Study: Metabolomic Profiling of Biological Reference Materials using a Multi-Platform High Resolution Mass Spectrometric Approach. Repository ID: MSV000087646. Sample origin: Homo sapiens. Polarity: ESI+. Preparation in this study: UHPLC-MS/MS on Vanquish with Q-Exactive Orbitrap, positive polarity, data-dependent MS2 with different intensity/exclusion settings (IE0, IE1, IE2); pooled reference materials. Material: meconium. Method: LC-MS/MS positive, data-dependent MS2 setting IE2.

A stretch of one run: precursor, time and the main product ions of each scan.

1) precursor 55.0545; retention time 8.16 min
strong (>30%): 53.039 55.054
medium (5-30%): 53.003
weak (<5%): 51.023

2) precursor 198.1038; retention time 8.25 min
strong (>30%): 154.087 198.104
medium (5-30%): 125.088 153.111 155.090 180.093
weak (<5%): 55.018 76.039 95.085 152.106

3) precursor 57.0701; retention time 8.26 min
strong (>30%): 53.002

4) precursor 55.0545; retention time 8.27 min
strong (>30%): 53.039 55.054
medium (5-30%): 53.003
weak (<5%): 51.023

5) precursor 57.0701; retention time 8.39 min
strong (>30%): 53.002

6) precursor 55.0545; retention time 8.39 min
strong (>30%): 53.039 55.054
medium (5-30%): 53.002

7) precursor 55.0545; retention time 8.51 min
strong (>30%): 53.039 55.055
medium (5-30%): 53.003
weak (<5%): 51.023

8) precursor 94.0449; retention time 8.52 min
strong (>30%): 71.029 80.034
medium (5-30%): 53.039 62.024 77.006 92.052 92.058 92.080 94.041
weak (<5%): 66.046 75.983

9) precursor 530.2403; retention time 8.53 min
strong (>30%): 126.022 333.219 494.214 512.227 530.241
medium (5-30%): 92.079 95.049 109.064 117.069 119.085 121.064 122.027 131.086 145.101 161.096 185.097 187.110 208.064 355.190 373.200 458.235 476.251

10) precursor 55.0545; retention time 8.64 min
strong (>30%): 53.039 55.055
medium (5-30%): 53.003
weak (<5%): 51.023

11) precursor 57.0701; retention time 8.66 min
strong (>30%): 53.003

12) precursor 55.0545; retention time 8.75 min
strong (>30%): 53.039 55.055
medium (5-30%): 53.003
weak (<5%): 51.023

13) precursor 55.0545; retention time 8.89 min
strong (>30%): 53.039 55.055
medium (5-30%): 53.003
weak (<5%): 51.023

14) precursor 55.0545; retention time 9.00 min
strong (>30%): 53.039 55.054
medium (5-30%): 53.003

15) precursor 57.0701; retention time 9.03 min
strong (>30%): 53.002

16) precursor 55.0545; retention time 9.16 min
strong (>30%): 53.039 55.055
medium (5-30%): 53.003

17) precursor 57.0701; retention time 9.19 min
strong (>30%): 53.003

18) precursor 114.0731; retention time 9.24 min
strong (>30%): 72.937 91.057
medium (5-30%): 72.081 73.047 90.948 108.958

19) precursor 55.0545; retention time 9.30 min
strong (>30%): 53.039 55.055
medium (5-30%): 53.003
weak (<5%): 51.023

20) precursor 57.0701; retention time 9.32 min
strong (>30%): 53.003

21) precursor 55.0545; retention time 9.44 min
strong (>30%): 53.039 55.055
medium (5-30%): 53.003
weak (<5%): 51.023

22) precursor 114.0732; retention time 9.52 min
strong (>30%): 72.937 91.057
medium (5-30%): 72.081 73.047 90.948
weak (<5%): 69.070 108.958

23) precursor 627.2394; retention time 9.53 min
strong (>30%): 547.283 627.238
medium (5-30%): 243.134 504.241
weak (<5%): 197.128 244.136 245.138 502.225 609.229

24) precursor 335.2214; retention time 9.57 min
strong (>30%): 71.049 81.070 93.070 95.049 95.085 107.085 119.085 120.081 121.084 121.101 123.080 125.096 127.111 133.101 135.081 149.096 151.112 213.127 217.122 221.154 299.201 317.226

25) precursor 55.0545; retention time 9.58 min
strong (>30%): 53.039 55.055
medium (5-30%): 53.003
weak (<5%): 51.023

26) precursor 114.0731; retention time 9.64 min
strong (>30%): 72.937 91.057
medium (5-30%): 73.047 90.948
weak (<5%): 72.081 108.958

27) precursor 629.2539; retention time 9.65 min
strong (>30%): 504.240 629.254
medium (5-30%): 69.917 486.229 611.244
weak (<5%): 56.026

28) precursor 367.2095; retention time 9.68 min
strong (>30%): 81.070 95.085 107.086 109.065 121.065 127.112 133.101 135.080 143.085 145.101 147.117 155.107 157.064 159.080 159.116 221.152 251.180 269.189 287.200 313.179 331.199 349.210

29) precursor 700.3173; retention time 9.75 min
strong (>30%): 116.070 361.139
medium (5-30%): 197.128 273.123 283.108 301.118 333.143 340.187 343.127
weak (<5%): 70.065 178.086 204.086 225.123 255.113 315.134

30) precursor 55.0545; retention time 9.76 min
strong (>30%): 53.039 55.055
medium (5-30%): 53.003
weak (<5%): 51.023
